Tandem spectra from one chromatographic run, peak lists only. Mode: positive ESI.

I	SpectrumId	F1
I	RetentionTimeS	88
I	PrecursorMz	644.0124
peak_mz,relative abundance
644.008,100
602.017,14
628.228,13
641.268,11
373.179,11
338.733,11
455.706,11
424.231,9
309.150,9
581.311,8
425.143,8
244.167,8
439.901,8
301.036,8
457.193,8
143.120,8
313.046,8
533.162,8
384.116,7
472.159,7
470.240,7
488.191,7
$$$$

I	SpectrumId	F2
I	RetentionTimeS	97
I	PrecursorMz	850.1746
peak_mz,relative abundance
229.155,100
231.169,15
230.158,12
622.025,4
86.095,4
232.175,2
437.178,1
183.150,1
577.246,1
628.082,1
$$$$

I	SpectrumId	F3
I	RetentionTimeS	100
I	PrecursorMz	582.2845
peak_mz,relative abundance
454.228,100
357.178,37
455.233,27
558.008,26
86.060,18
171.077,17
358.170,17
187.106,14
268.135,14
279.141,12
226.118,11
127.084,11
453.215,11
293.116,10
140.068,9
404.113,9
188.114,9
580.308,9
404.188,9
309.953,9
334.144,9
223.144,9
$$$$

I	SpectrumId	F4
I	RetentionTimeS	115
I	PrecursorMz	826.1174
peak_mz,relative abundance
622.030,100
188.071,33
623.032,18
205.097,9
189.074,8
624.038,3
540.007,3
203.054,3
146.058,2
159.093,1
206.103,1
349.136,1
143.078,1
$$$$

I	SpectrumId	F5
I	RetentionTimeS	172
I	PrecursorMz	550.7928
peak_mz,relative abundance
230.114,100
337.225,36
365.218,26
235.145,24
136.076,20
252.137,14
231.116,14
213.088,13
155.081,12
183.149,10
217.133,10
245.129,8
133.061,8
263.138,8
399.203,6
366.221,5
338.229,5
360.193,4
116.070,3
218.137,3
264.141,3
261.123,3
$$$$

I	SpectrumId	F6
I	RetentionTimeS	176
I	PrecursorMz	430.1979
peak_mz,relative abundance
380.664,100
430.199,44
381.166,38
310.162,25
316.145,19
407.194,12
330.138,10
310.661,8
381.665,8
383.197,7
199.181,6
309.137,6
357.671,6
188.070,6
270.131,6
366.174,6
278.151,6
230.143,5
86.098,5
312.667,5
371.655,4
260.134,4
$$$$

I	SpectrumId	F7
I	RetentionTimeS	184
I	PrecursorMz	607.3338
peak_mz,relative abundance
230.114,100
337.231,19
213.084,18
365.218,18
231.118,16
136.078,14
86.096,12
183.150,12
120.082,11
439.292,10
155.081,9
217.133,9
185.167,9
594.326,8
342.181,8
245.128,8
338.224,8
478.274,7
215.140,7
261.125,6
583.341,6
315.195,6
$$$$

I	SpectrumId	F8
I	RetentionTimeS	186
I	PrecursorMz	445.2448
peak_mz,relative abundance
136.077,100
229.156,82
217.135,36
245.128,35
286.176,34
383.228,32
235.144,30
155.081,29
399.200,22
137.078,16
230.160,14
127.087,11
236.148,10
384.234,9
337.228,8
371.206,7
120.079,6
246.135,6
183.150,6
254.150,6
302.148,6
400.203,6
$$$$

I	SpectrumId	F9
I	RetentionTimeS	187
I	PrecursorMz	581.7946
peak_mz,relative abundance
581.797,100
532.261,74
532.762,43
483.226,34
482.728,32
171.151,24
523.750,24
396.207,22
433.698,20
396.709,17
467.737,16
433.196,16
86.097,14
410.206,13
279.132,12
509.260,11
509.761,11
474.218,10
573.293,9
410.700,9
421.723,9
444.733,9
$$$$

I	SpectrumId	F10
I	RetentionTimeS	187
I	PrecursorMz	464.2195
peak_mz,relative abundance
407.676,100
408.177,46
464.215,23
86.097,20
414.682,8
324.149,8
120.083,7
136.077,7
391.148,6
254.125,6
359.154,6
457.220,5
229.156,5
338.678,5
206.933,5
454.170,5
421.690,5
223.014,5
408.687,5
104.005,5
262.914,5
400.691,4
$$$$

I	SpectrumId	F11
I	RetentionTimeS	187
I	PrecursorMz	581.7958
peak_mz,relative abundance
581.797,100
532.265,63
171.148,51
86.098,48
532.759,46
433.190,34
533.268,33
410.209,33
424.677,27
523.241,25
396.711,23
120.081,22
180.101,21
334.169,20
326.203,20
381.677,19
411.115,18
358.217,17
96.047,16
464.219,16
244.131,16
415.310,16
$$$$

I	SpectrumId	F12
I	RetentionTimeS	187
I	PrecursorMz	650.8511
peak_mz,relative abundance
230.115,100
244.131,32
201.125,31
594.325,30
622.029,24
173.128,24
120.083,23
300.193,22
337.230,21
213.085,21
136.078,19
648.264,15
86.095,15
245.131,14
255.172,14
624.167,14
440.249,14
378.398,14
633.860,13
213.124,13
365.218,13
450.273,13
$$$$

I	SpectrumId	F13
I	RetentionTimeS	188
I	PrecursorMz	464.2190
peak_mz,relative abundance
407.676,100
408.178,56
464.220,39
136.078,39
359.154,16
358.150,16
120.078,13
142.070,11
414.690,11
441.223,11
408.673,10
393.236,10
86.095,9
325.115,9
245.136,8
370.654,8
399.170,8
314.150,8
440.685,8
217.093,8
396.935,8
441.128,8
$$$$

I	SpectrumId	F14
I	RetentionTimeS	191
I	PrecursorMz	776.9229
peak_mz,relative abundance
245.112,100
583.320,38
229.159,26
725.440,25
397.240,22
101.068,19
464.211,17
230.119,16
231.125,16
86.098,16
707.408,14
215.143,14
368.214,14
488.448,13
500.599,12
395.269,12
411.752,12
531.292,12
297.196,11
773.383,11
247.113,11
296.205,11
$$$$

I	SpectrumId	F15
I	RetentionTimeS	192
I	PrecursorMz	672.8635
peak_mz,relative abundance
473.277,100
397.246,56
298.178,53
199.108,42
672.867,39
296.196,30
496.310,30
245.110,28
474.288,24
197.125,24
246.115,22
229.153,21
199.143,18
478.305,16
171.149,15
280.171,14
655.304,14
395.295,13
244.130,12
169.135,12
185.164,12
521.763,12
$$$$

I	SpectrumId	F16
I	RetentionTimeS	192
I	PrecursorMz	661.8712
peak_mz,relative abundance
245.114,100
496.313,16
583.324,14
397.244,12
342.183,8
86.096,8
246.118,8
298.177,7
297.188,6
584.326,6
84.045,5
555.331,5
356.147,5
101.072,4
455.264,4
497.322,4
296.194,4
398.246,4
148.061,4
343.184,4
120.082,4
355.159,4
$$$$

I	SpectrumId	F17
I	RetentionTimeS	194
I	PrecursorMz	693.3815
peak_mz,relative abundance
344.181,100
583.325,61
342.186,44
227.103,38
86.097,36
584.326,34
455.269,26
345.181,21
691.823,21
141.066,20
229.116,20
555.329,18
376.225,17
448.771,17
181.097,16
472.293,16
456.263,16
670.350,16
343.180,15
582.024,14
167.124,14
556.333,13
$$$$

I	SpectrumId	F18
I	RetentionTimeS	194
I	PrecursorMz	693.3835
peak_mz,relative abundance
344.179,100
583.323,51
227.107,38
455.258,35
199.111,33
345.187,30
342.178,19
584.321,17
338.215,15
201.128,15
472.285,14
350.116,13
217.135,13
233.130,12
406.224,12
86.095,12
442.263,10
219.153,10
228.105,10
245.088,10
376.229,10
457.166,9
$$$$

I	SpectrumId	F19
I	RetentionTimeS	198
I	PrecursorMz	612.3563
peak_mz,relative abundance
199.144,100
344.183,100
171.151,64
583.323,57
227.103,54
245.117,45
455.266,41
584.330,39
229.119,24
298.210,23
342.182,17
358.205,16
427.271,15
555.328,14
199.107,14
229.153,14
195.111,14
472.285,13
242.151,12
326.163,12
217.135,11
314.188,11
$$$$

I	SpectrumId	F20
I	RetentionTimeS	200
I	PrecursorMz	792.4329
peak_mz,relative abundance
344.184,100
227.101,40
583.333,38
230.123,21
584.323,19
247.134,15
86.095,14
345.186,13
120.079,12
346.184,11
475.263,10
585.324,10
789.408,10
547.808,10
472.238,10
620.625,10
604.333,10
199.108,10
227.188,9
300.231,9
552.792,9
792.440,9
$$$$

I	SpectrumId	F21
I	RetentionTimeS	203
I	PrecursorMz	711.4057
peak_mz,relative abundance
344.183,100
227.102,33
496.314,25
583.322,24
397.246,17
455.261,12
199.108,11
345.184,10
584.326,10
298.174,9
229.116,9
428.215,7
468.312,7
369.248,7
86.097,6
497.314,6
247.129,6
242.150,5
345.715,5
245.119,5
555.332,5
197.128,5
$$$$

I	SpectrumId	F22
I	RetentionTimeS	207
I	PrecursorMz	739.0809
peak_mz,relative abundance
245.113,100
148.058,24
583.322,23
643.995,23
736.315,22
181.061,19
197.127,17
136.081,17
586.305,15
736.413,15
457.224,15
497.276,15
472.294,14
593.293,14
214.962,14
489.320,14
503.805,14
362.861,14
296.197,13
552.771,13
220.175,12
336.983,12
$$$$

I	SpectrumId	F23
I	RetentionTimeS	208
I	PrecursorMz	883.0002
peak_mz,relative abundance
344.182,100
583.317,23
838.507,22
326.180,17
346.189,17
315.135,16
784.894,14
726.134,14
820.545,14
673.023,13
251.156,13
277.120,12
754.015,12
324.170,12
678.604,12
873.446,12
157.093,11
802.435,11
325.160,11
383.231,11
800.848,11
136.075,11
$$$$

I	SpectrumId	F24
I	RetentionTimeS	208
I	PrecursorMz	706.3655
peak_mz,relative abundance
230.116,100
365.216,57
644.015,53
411.226,50
86.097,38
594.318,28
622.030,28
383.222,27
297.191,25
613.228,24
173.128,23
609.331,23
321.664,21
497.329,21
382.985,20
589.977,19
597.836,19
337.226,18
244.130,16
581.345,15
678.012,15
564.319,15
$$$$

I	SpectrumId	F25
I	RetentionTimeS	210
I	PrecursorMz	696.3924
peak_mz,relative abundance
245.115,100
583.323,50
200.140,39
228.136,22
455.264,18
368.206,14
86.096,13
217.137,12
427.266,11
246.116,11
472.290,10
486.270,10
584.327,10
342.182,9
620.335,8
555.329,8
167.118,7
628.330,7
391.228,6
682.394,6
456.261,6
623.285,6
$$$$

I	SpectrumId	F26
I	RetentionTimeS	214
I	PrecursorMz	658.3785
peak_mz,relative abundance
245.116,100
183.148,36
86.096,27
425.249,24
120.079,22
217.128,22
229.112,22
455.263,21
344.175,20
82.944,20
269.127,20
101.073,20
227.108,19
303.179,18
522.332,18
583.321,17
376.227,17
417.223,15
559.402,15
554.724,15
213.164,14
358.211,14
$$$$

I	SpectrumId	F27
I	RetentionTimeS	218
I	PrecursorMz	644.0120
peak_mz,relative abundance
644.015,100
227.098,46
344.179,33
583.317,27
342.176,27
455.269,26
557.774,18
584.323,18
125.028,15
602.026,15
199.108,14
602.337,14
86.098,13
229.086,13
131.114,12
322.871,12
322.983,12
453.214,12
634.785,12
151.009,11
582.136,11
101.071,10
$$$$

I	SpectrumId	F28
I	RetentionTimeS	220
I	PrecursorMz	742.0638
peak_mz,relative abundance
200.140,100
666.356,35
86.096,32
666.020,31
228.136,29
666.691,25
155.117,21
201.138,15
667.020,12
308.203,12
668.027,12
601.315,10
195.114,10
605.295,9
633.669,8
667.353,8
344.178,7
637.729,7
446.187,7
642.356,7
499.951,7
575.789,7
$$$$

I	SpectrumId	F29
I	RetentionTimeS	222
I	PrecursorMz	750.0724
peak_mz,relative abundance
245.113,100
200.137,45
584.315,26
342.184,25
583.323,21
227.106,16
736.444,15
638.346,13
397.215,13
671.203,13
246.115,12
331.165,12
114.064,12
455.260,12
345.187,12
440.872,11
409.294,11
619.310,11
129.051,10
622.541,10
701.310,10
733.815,10
$$$$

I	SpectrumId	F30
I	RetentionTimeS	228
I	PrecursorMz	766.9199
peak_mz,relative abundance
344.184,100
583.326,68
409.211,66
508.276,57
310.138,43
227.105,36
381.213,28
169.136,26
345.190,24
607.341,24
608.345,24
229.122,22
480.292,21
86.095,20
455.267,20
764.860,20
456.271,18
584.328,18
709.366,16
158.081,16
646.926,16
428.268,16
$$$$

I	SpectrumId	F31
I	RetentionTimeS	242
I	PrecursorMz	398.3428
peak_mz,relative abundance
398.343,100
115.962,12
297.993,12
133.971,10
313.076,8
244.116,7
162.023,6
396.317,6
222.900,5
313.944,5
346.950,5
121.001,5
292.938,5
217.019,5
323.870,5
394.973,5
112.989,4
178.932,4
219.929,4
305.931,4
338.018,4
98.098,4
$$$$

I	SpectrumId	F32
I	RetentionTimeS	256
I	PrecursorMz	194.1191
peak_mz,relative abundance
135.044,100
107.049,59
194.115,16
84.962,9
108.051,9
122.083,8
121.099,8
135.075,7
136.046,7
150.094,7
77.035,7
119.964,6
82.979,6
157.013,6
103.958,5
151.072,4
$$$$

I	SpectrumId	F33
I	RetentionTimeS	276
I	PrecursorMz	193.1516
peak_mz,relative abundance
135.043,100
107.050,68
136.050,11
108.055,11
175.910,10
123.091,10
149.935,9
115.019,9
115.963,9
189.043,9
142.055,8
85.949,8
89.037,8
112.988,8
113.938,8
138.989,8
114.970,6
137.073,5
$$$$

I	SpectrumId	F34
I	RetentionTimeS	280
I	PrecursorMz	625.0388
peak_mz,relative abundance
622.028,100
623.031,16
540.006,11
477.989,4
558.018,3
475.994,3
393.971,2
455.988,2
541.011,2
331.956,2
413.978,1
415.973,1
$$$$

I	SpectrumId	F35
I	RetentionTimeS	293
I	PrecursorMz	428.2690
peak_mz,relative abundance
355.264,100
356.267,26
245.154,5
357.269,5
373.275,4
411.225,4
337.253,3
199.149,3
213.163,2
159.116,2
247.170,2
145.102,2
107.085,2
147.117,2
319.246,2
227.181,1
273.184,1
214.168,1
227.143,1
241.196,1
161.132,1
259.170,1
$$$$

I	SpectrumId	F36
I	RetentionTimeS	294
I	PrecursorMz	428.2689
peak_mz,relative abundance
355.264,100
356.267,29
245.155,9
357.270,6
411.221,4
373.272,4
159.117,3
337.250,3
199.149,3
259.168,3
147.118,3
374.279,3
213.163,3
261.185,2
107.087,2
145.102,2
254.206,2
393.214,2
161.131,2
247.168,2
338.262,2
412.220,2
$$$$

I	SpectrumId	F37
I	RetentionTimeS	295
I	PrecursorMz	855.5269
peak_mz,relative abundance
855.529,100
465.253,85
447.242,28
453.254,23
483.262,19
448.252,14
466.258,11
431.269,11
467.264,8
644.009,8
447.764,8
471.269,7
447.365,5
404.226,5
540.287,5
651.368,5
355.268,4
337.159,4
269.023,4
355.166,4
445.154,4
454.282,4
$$$$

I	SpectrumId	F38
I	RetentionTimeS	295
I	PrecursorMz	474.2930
peak_mz,relative abundance
431.277,100
355.262,74
465.251,35
447.244,35
432.282,31
356.269,25
466.257,21
433.282,9
448.245,9
449.285,9
435.249,7
429.234,6
173.136,6
467.252,6
121.099,6
419.241,6
337.253,6
161.132,5
437.229,5
319.239,4
418.247,4
133.105,4
$$$$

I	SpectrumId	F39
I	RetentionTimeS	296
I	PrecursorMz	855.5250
peak_mz,relative abundance
855.527,100
447.244,49
465.256,36
466.253,21
453.258,17
431.273,14
483.265,11
448.250,10
449.240,8
432.277,8
753.475,7
296.168,6
429.239,5
711.635,5
575.163,5
693.383,5
446.970,5
616.161,5
735.861,5
76.039,5
709.134,5
731.312,4
$$$$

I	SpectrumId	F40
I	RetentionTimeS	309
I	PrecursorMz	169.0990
peak_mz,relative abundance
84.960,100
102.968,19
85.963,13
98.975,11
143.086,10
120.997,9
111.985,9
78.998,8
109.063,7
88.953,7
122.095,7
150.104,7
86.964,5
$$$$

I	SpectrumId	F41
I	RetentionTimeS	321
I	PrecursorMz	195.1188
peak_mz,relative abundance
135.044,100
107.049,50
154.072,16
106.071,12
99.066,11
163.968,9
152.117,9
164.943,6
104.007,5
$$$$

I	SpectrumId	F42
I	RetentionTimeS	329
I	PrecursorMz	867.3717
peak_mz,relative abundance
453.168,100
454.172,21
455.168,12
437.195,3
80.950,2
128.947,2
453.282,2
158.966,2
281.970,2
645.241,2
404.845,1
471.180,1
653.022,1
681.361,1
453.091,1
644.017,1
415.902,1
457.130,1
621.087,1
423.150,1
452.650,1
581.083,1
$$$$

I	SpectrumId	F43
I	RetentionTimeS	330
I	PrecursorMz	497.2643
peak_mz,relative abundance
437.195,100
83.060,82
438.202,16
161.010,15
124.989,15
98.974,15
128.985,14
344.881,13
453.259,13
241.064,11
304.894,10
417.984,10
90.980,10
441.218,9
119.087,9
163.032,8
386.869,8
80.949,8
440.793,8
149.010,8
219.062,8
264.925,8
$$$$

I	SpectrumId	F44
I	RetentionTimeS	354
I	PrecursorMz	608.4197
peak_mz,relative abundance
357.280,100
358.283,26
449.257,19
431.246,11
467.268,10
339.270,4
432.251,4
412.274,4
359.291,3
450.257,3
195.140,3
243.211,3
221.154,3
275.201,3
321.257,3
215.179,3
135.118,2
468.272,2
412.780,2
340.271,2
421.779,2
608.417,2
$$$$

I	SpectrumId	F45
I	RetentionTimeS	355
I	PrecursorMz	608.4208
peak_mz,relative abundance
357.280,100
358.282,26
449.259,21
467.269,14
431.249,11
412.275,7
403.267,6
339.268,6
450.262,5
359.289,5
468.276,4
432.247,3
394.266,3
195.139,3
421.785,3
275.204,2
413.236,2
412.774,2
421.275,2
135.118,2
161.134,2
221.156,2
$$$$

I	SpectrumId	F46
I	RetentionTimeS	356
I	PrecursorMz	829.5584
peak_mz,relative abundance
437.264,100
437.194,26
438.267,21
829.559,10
415.285,9
438.200,6
825.537,4
455.273,3
758.502,3
431.257,3
357.279,3
757.512,3
434.283,2
433.269,2
593.371,2
775.519,2
773.526,2
243.215,2
437.937,2
827.533,2
478.283,1
290.872,1
$$$$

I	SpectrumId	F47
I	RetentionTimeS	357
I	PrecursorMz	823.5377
peak_mz,relative abundance
823.536,100
627.895,25
437.263,21
431.262,18
467.264,14
627.391,11
450.250,9
432.267,8
437.194,8
449.271,6
649.408,5
415.274,4
433.014,4
390.299,4
628.388,4
740.986,4
238.120,4
427.217,4
629.893,3
721.162,3
805.513,3
200.950,3
$$$$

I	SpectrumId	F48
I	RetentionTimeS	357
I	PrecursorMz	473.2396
peak_mz,relative abundance
415.284,100
449.252,72
431.245,55
80.946,49
437.266,38
416.287,30
413.245,29
395.224,23
438.273,19
357.272,16
467.274,15
358.189,14
240.908,13
433.318,12
105.072,12
384.193,12
458.296,12
82.951,11
362.691,10
417.303,10
335.148,9
257.035,8
$$$$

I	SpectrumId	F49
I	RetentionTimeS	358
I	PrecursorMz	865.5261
peak_mz,relative abundance
473.242,100
437.264,42
474.249,38
475.246,32
80.947,15
476.253,11
82.945,11
795.257,10
438.262,9
626.378,9
357.280,9
756.588,8
805.574,8
744.004,7
824.541,7
446.223,7
476.288,6
778.194,6
476.851,6
539.273,6
736.974,6
473.552,5
$$$$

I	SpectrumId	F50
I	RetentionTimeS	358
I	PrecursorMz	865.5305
peak_mz,relative abundance
473.240,100
475.238,30
474.251,28
80.947,20
476.239,16
437.255,15
137.010,9
415.304,9
494.371,9
521.216,8
603.222,8
82.944,8
775.412,6
594.275,6
602.203,6
230.930,6
603.806,6
592.961,6
535.249,6
719.367,6
158.967,6
474.199,6
$$$$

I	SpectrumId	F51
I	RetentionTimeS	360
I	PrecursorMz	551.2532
peak_mz,relative abundance
437.263,100
438.270,33
505.239,23
467.274,15
162.014,14
505.202,14
433.278,13
434.280,11
264.981,11
341.143,11
133.103,9
411.196,9
399.184,8
507.258,8
288.919,8
408.191,8
477.084,8
415.279,8
428.122,8
471.188,8
506.247,7
533.203,7
$$$$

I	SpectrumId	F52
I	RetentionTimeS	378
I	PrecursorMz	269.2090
peak_mz,relative abundance
186.222,100
229.053,85
161.096,73
167.140,72
197.076,70
114.054,67
133.064,63
98.980,60
158.189,60
148.082,50
119.084,47
226.113,47
226.257,43
157.963,37
$$$$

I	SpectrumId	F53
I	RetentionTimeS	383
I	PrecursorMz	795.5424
peak_mz,relative abundance
795.543,100
158.963,12
226.948,12
80.946,11
392.138,11
695.396,11
394.896,9
659.360,9
388.869,9
521.248,9
524.833,9
120.993,9
178.119,9
250.186,9
383.192,8
453.184,8
90.977,8
657.021,8
248.887,7
256.898,7
793.550,7
247.132,7
$$$$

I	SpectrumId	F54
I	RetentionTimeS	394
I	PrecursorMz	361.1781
peak_mz,relative abundance
90.977,100
158.964,19
226.955,12
359.225,8
358.267,8
182.896,8
359.203,7
107.086,5
149.094,5
$$$$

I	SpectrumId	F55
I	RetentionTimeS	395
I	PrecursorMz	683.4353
peak_mz,relative abundance
683.435,100
394.685,8
438.195,7
294.866,7
666.869,7
273.184,6
289.910,6
353.207,6
362.824,6
128.042,5
158.965,5
226.947,5
244.885,5
351.131,5
341.205,5
364.876,5
437.257,4
413.660,4
345.186,4
621.933,4
$$$$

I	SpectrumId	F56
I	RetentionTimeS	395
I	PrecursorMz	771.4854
peak_mz,relative abundance
771.483,100
226.952,34
90.980,15
294.950,11
357.273,10
158.965,10
249.101,10
362.924,9
437.193,8
391.088,7
339.148,7
390.901,7
184.895,6
402.947,6
709.879,6
128.955,6
358.280,6
399.011,6
184.830,6
252.919,6
499.164,6
565.179,6
$$$$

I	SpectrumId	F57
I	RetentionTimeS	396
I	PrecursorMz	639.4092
peak_mz,relative abundance
639.406,100
200.956,11
637.102,4
505.250,4
284.840,4
90.976,3
137.063,3
226.955,3
457.137,3
466.526,3
437.273,3
482.302,3
303.310,3
301.209,3
230.963,3
231.121,3
330.994,3
476.012,3
120.987,3
229.151,3
419.940,3
574.246,3
$$$$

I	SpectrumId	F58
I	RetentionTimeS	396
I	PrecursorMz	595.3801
peak_mz,relative abundance
595.381,100
200.951,7
226.954,7
158.962,6
283.150,6
196.968,5
420.909,5
193.084,4
362.224,4
422.770,4
312.331,4
457.148,4
184.891,4
185.893,4
218.129,4
211.189,3
317.200,3
388.848,3
140.959,3
337.291,3
216.942,3
303.136,3
$$$$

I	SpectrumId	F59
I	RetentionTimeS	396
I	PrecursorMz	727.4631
peak_mz,relative abundance
727.462,100
252.875,19
320.865,17
344.859,15
226.949,15
389.858,12
508.992,12
347.798,12
388.848,11
90.976,11
479.760,11
228.882,10
362.849,10
530.219,10
206.894,9
310.214,9
211.019,9
431.275,9
589.173,9
321.826,8
651.992,8
433.006,8
$$$$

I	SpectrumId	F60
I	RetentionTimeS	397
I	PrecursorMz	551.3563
peak_mz,relative abundance
551.357,100
549.344,6
437.259,6
184.889,5
301.965,5
345.244,5
413.249,5
271.155,4
346.254,4
438.262,4
83.011,4
85.101,4
124.095,4
186.971,4
548.514,4
87.029,4
84.065,4
437.467,3
548.393,3
336.192,3
232.129,3
241.136,3
$$$$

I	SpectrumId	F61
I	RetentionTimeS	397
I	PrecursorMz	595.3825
peak_mz,relative abundance
595.382,100
312.329,16
320.865,14
184.890,13
200.949,9
559.385,8
580.391,8
592.391,6
312.294,5
357.151,5
475.993,5
340.360,5
278.217,5
253.878,4
313.331,4
173.131,4
548.843,4
174.955,4
182.889,4
213.935,4
216.940,4
252.870,4
$$$$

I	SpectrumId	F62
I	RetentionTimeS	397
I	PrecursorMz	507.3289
peak_mz,relative abundance
507.326,100
184.887,16
421.232,10
119.085,8
437.264,7
450.290,7
504.360,7
505.341,7
319.170,6
322.177,6
471.299,6
451.225,5
264.917,5
313.992,5
405.287,5
174.952,5
305.212,5
188.993,5
406.274,5
155.069,5
182.124,5
276.123,5
$$$$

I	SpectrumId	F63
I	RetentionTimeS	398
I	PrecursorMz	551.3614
peak_mz,relative abundance
551.356,100
345.239,19
319.177,10
264.159,8
549.328,8
394.225,7
420.258,7
348.152,7
502.284,7
323.237,7
337.102,6
378.191,6
406.954,6
377.266,5
152.067,5
214.124,5
321.181,5
250.141,5
437.269,5
295.137,5
304.119,5
428.726,5
$$$$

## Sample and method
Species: Prevotella bivia
Acquired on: maXis
Method: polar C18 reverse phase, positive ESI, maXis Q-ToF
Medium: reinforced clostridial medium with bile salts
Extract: methanol
Time: 72 h anaerobic incubation
Material: bacterial culture
Strain: Prevotella bivia DNF00650
Study: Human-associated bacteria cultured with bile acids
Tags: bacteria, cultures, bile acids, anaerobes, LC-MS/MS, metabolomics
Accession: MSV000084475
